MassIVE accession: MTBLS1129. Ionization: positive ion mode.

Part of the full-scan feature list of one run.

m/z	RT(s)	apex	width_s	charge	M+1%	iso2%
909.542	447	1.6e3	23	-	-	-
727.563	447	4.7e3	9	-	-	-
694.467	447	1.8e3	3	-	-	-
437.188	448	3.2e3	2	-	-	-
338.343	448	2.8e3	8	-	-	-
526.429	448	2.7e3	3	-	-	-
799.543	448	2.5e3	8	-	-	-
218.148	448	2.2e3	3	-	-	-
836.607	448	2.1e3	6	-	-	-
796.583	448	2.0e3	2	-	-	-
452.170	448	1.9e3	4	-	-	-
271.151	448	1.8e3	3	-	-	-
351.216	448	9.3e3	3	1	29	17
768.576	448	7.3e3	10	1	37	21
435.180	448	7.2e3	3	1	25	-
754.536	448	5.7e3	10	1	33	-
453.155	448	3.1e3	3	-	-	-
293.224	448	3.0e3	3	-	-	-
497.151	448	2.8e3	3	1	32	-
515.125	448	2.1e3	3	-	-	-
722.510	448	1.9e3	23	-	-	-
728.521	448	1.7e3	6	-	-	-
382.162	448	1.6e3	3	-	-	-
412.304	448	1.6e3	8	-	-	-
419.203	448	1.9e3	3	-	-	-
735.587	448	1.7e3	5	-	-	-
747.606	449	3.8e3	17	-	-	-
824.552	449	2.3e3	8	-	-	-
305.244	449	7.8e3	3	1	19	-
482.406	449	2.3e3	4	-	-	-
575.504	449	1.9e3	51	-	-	-
229.142	449	4.4e3	9	-	-	-
679.417	450	5.0e3	3	1	48	-
378.297	450	5.0e3	6	-	-	-
400.765	450	2.9e3	15	-	-	-
695.394	450	2.3e3	3	1	46	-
796.596	450	2.0e3	4	-	-	-
271.154	450	1.7e3	3	-	-	-
429.337	450	1.6e3	16	-	-	-
742.535	450	3.1e3	9	-	-	-
310.310	450	6.0e3	3	-	-	-
280.098	450	5.9e3	5	-	-	-
319.197	450	4.1e3	2	-	-	-
346.255	450	3.8e3	2	-	-	-
255.942	450	3.1e3	2	-	-	-
302.079	450	1.8e3	2	-	-	-
798.537	451	8.2e3	9	-	-	-
741.531	451	2.8e3	10	-	-	-
236.070	451	2.2e3	8	-	-	-
177.112	451	2.2e3	51	-	-	-
700.488	451	1.8e3	5	-	-	-
414.273	451	1.7e3	6	-	-	-
365.137	451	1.7e3	3	-	-	-
266.935	451	1.6e3	6	-	-	-
256.263	451	8.0e3	4	1	17	-
867.540	451	7.9e3	10	-	-	-
850.556	451	3.0e3	12	-	-	-
779.541	451	2.5e3	11	-	-	-
723.501	451	2.5e3	14	-	-	-
560.412	451	2.3e3	12	-	-	-
546.485	451	2.0e3	8	1	41	-
410.762	451	1.6e3	23	-	-	-
451.099	451	1.6e3	2	-	-	-
769.573	451	2.3e3	4	-	-	-
239.145	451	1.6e3	7	-	-	-
261.127	452	5.0e3	3	-	-	-
770.572	452	1.9e3	3	-	-	-
349.182	452	1.7e3	42	-	-	-
401.763	452	1.7e3	48	-	-	-
371.763	452	4.8e3	4	-	-	-
225.908	452	4.4e3	8	-	-	-
400.772	452	2.8e3	6	-	-	-
334.204	452	1.9e3	3	-	-	-
343.285	453	1.0e4	27	-	-	-
311.150	453	3.8e3	3	-	-	-
352.178	453	3.7e3	4	-	-	-
219.210	453	2.2e3	5	-	-	-
384.307	453	2.2e3	20	-	-	-
341.303	453	1.7e3	26	-	-	-
237.219	453	5.8e3	5	1	19	-
632.474	453	2.0e3	3	-	-	-
271.151	453	1.7e3	3	-	-	-
718.576	453	1.7e3	22	-	-	-
377.185	454	8.2e3	3	2	48	-
755.495	454	6.7e3	2	-	-	-
753.361	454	6.2e3	3	1	36	37
804.401	454	5.6e3	2	1	32	-
378.181	454	3.6e3	3	2	53	-
702.547	454	2.2e3	3	-	-	-
721.564	454	2.1e3	1	-	-	-
781.397	454	2.0e3	2	-	-	-
455.181	454	1.0e4	3	1	26	-
159.076	454	6.3e3	3	-	-	-
742.780	454	4.5e3	1	-	-	-
714.738	454	4.1e3	2	-	-	-
325.138	454	3.5e3	3	-	-	-
360.210	454	3.4e3	3	2	65	-
703.447	454	3.3e3	2	-	-	-
473.415	454	1.8e3	1	-	-	-
585.319	454	1.7e3	3	-	-	-
